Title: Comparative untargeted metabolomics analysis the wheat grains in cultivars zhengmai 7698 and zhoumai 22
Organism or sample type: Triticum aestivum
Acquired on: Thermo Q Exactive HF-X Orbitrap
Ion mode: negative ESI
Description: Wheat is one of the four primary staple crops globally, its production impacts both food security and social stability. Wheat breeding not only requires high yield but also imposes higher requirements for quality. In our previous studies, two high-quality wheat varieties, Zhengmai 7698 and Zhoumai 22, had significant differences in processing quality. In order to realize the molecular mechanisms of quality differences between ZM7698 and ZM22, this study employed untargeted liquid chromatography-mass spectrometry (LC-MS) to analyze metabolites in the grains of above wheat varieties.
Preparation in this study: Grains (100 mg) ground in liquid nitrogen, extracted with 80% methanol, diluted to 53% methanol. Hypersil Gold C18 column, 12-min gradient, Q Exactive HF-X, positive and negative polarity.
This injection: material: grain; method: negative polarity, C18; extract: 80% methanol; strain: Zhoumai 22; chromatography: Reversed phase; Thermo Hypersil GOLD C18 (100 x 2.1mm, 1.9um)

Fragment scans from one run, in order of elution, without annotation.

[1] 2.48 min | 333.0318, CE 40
(87.008,60)
(89.024,91)
(123.960,29)
(137.944,31)
(200.992,100)
(300.977,46)
(301.008,41)
(333.036,37)

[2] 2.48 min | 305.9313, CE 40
(61.987,100)
(98.000,24)
(128.035,21)
(143.047,38)
(153.934,8)
(160.007,9)
(185.136,10)
(254.079,14)
(272.093,12)
(300.984,54)

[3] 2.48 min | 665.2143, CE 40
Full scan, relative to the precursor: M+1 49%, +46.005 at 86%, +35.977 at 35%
(151.146,50)
(181.212,45)
(300.985,100)
(308.847,49)
(504.704,41)

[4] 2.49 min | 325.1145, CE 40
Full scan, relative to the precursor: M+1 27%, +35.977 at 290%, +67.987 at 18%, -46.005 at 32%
(59.013,50)
(89.023,35)
(90.083,30)
(125.025,39)
(181.074,38)
(325.115,100)

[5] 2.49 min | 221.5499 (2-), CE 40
(71.013,15)
(92.995,27)
(113.002,20)
(161.047,17)
(174.920,25)
(192.931,34)
(206.023,15)
(215.680,100)
(300.971,19)
(301.010,19)

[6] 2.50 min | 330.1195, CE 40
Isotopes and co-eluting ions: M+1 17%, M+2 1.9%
(59.013,4)
(87.007,12)
(122.060,31)
(136.075,15)
(150.055,100)
(152.072,9)
(176.073,7)
(194.084,5)
(312.109,61)
(330.119,69)

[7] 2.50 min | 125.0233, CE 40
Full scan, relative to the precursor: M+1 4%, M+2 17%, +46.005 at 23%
(61.031,57)
(62.389,100)
(69.385,64)
(85.236,69)
(86.037,59)
(94.992,66)
(111.280,66)

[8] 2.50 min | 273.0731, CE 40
(71.013,17)
(133.014,10)
(136.985,100)
(143.182,8)
(177.094,9)
(204.895,7)
(204.972,58)
(215.924,14)
(215.950,71)

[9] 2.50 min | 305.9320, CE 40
(61.988,100)
(98.000,21)
(128.036,24)
(143.036,10)
(143.047,34)
(216.949,71)
(254.082,10)
(271.717,8)
(272.092,14)
(300.985,17)

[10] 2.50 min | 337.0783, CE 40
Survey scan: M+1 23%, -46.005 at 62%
(145.081,11)
(216.973,100)
(237.152,11)
(300.990,30)
(337.080,53)

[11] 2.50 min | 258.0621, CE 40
(128.035,6)
(152.072,13)
(183.914,6)
(183.994,10)
(211.990,15)
(213.958,6)
(216.962,9)
(219.845,45)
(221.842,100)
(244.798,5)

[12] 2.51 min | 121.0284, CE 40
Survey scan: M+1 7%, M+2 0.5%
(62.391,16)
(64.966,7)
(68.637,8)
(75.620,8)
(99.083,8)
(107.210,7)
(121.028,100)

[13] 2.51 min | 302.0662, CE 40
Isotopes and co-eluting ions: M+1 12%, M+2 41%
(72.976,64)
(83.975,75)
(100.064,62)
(136.987,100)
(242.084,85)

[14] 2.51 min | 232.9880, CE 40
(78.959,16)
(96.959,24)
(96.969,31)
(145.008,81)
(164.928,21)
(188.998,76)
(214.915,29)
(217.842,42)
(217.869,51)
(232.987,100)

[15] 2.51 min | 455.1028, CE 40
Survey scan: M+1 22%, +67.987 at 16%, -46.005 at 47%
(71.081,8)
(107.902,8)
(112.985,17)
(214.937,100)
(300.989,29)

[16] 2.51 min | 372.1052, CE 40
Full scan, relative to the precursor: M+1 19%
(128.035,64)
(147.974,12)
(150.018,15)
(215.168,100)
(215.195,65)
(300.993,47)

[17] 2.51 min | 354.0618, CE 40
(143.047,46)
(215.130,43)
(215.174,100)
(300.982,54)
(354.064,75)

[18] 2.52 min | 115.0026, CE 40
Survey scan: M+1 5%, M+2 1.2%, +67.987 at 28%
(63.254,88)
(65.254,95)
(65.534,82)
(76.015,92)
(79.751,89)
(93.414,86)
(103.521,92)
(104.996,100)

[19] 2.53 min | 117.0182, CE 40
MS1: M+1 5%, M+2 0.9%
(50.723,93)
(54.472,100)
(60.489,83)
(66.942,75)
(83.122,85)
(114.836,90)

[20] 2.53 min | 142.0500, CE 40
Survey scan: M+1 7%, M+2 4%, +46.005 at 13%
(83.015,91)
(92.080,86)
(105.885,100)
(106.517,92)

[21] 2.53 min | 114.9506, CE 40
(53.961,81)
(62.375,100)
(83.677,77)
(88.301,74)
(90.853,72)

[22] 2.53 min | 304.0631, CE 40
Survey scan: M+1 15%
(141.142,8)
(142.050,8)
(214.084,100)
(214.109,10)
(300.973,16)

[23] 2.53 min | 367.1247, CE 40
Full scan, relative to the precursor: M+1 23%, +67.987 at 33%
(93.064,15)
(120.027,16)
(218.044,100)
(250.922,16)
(258.824,17)
(300.976,33)
(301.010,31)
(348.901,28)
(363.395,18)
(367.130,30)

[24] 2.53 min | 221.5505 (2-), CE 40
(59.013,21)
(71.013,23)
(92.995,35)
(113.002,28)
(174.920,38)
(191.000,25)
(192.930,64)
(206.024,26)
(217.326,100)
(300.989,28)

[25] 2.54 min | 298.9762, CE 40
(107.910,10)
(139.002,40)
(161.047,35)
(201.101,13)
(216.757,100)
(218.989,11)
(252.899,15)
(273.001,12)
(298.981,47)

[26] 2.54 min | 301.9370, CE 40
(53.051,7)
(99.925,13)
(164.988,10)
(197.232,8)
(215.005,100)
(280.123,9)

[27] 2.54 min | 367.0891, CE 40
(204.816,59)
(249.063,89)
(250.805,53)
(300.994,100)
(348.906,81)
(352.729,56)

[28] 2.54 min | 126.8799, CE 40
(54.109,66)
(62.388,100)
(62.548,88)
(72.206,81)
(113.516,81)

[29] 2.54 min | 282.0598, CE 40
(73.029,8)
(75.038,6)
(117.019,20)
(133.016,20)
(150.041,100)

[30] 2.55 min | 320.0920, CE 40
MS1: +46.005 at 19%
(124.862,10)
(128.035,19)
(157.062,24)
(184.807,10)
(215.791,100)
(250.888,14)
(286.107,12)
(300.982,21)
(301.013,11)
(320.095,29)
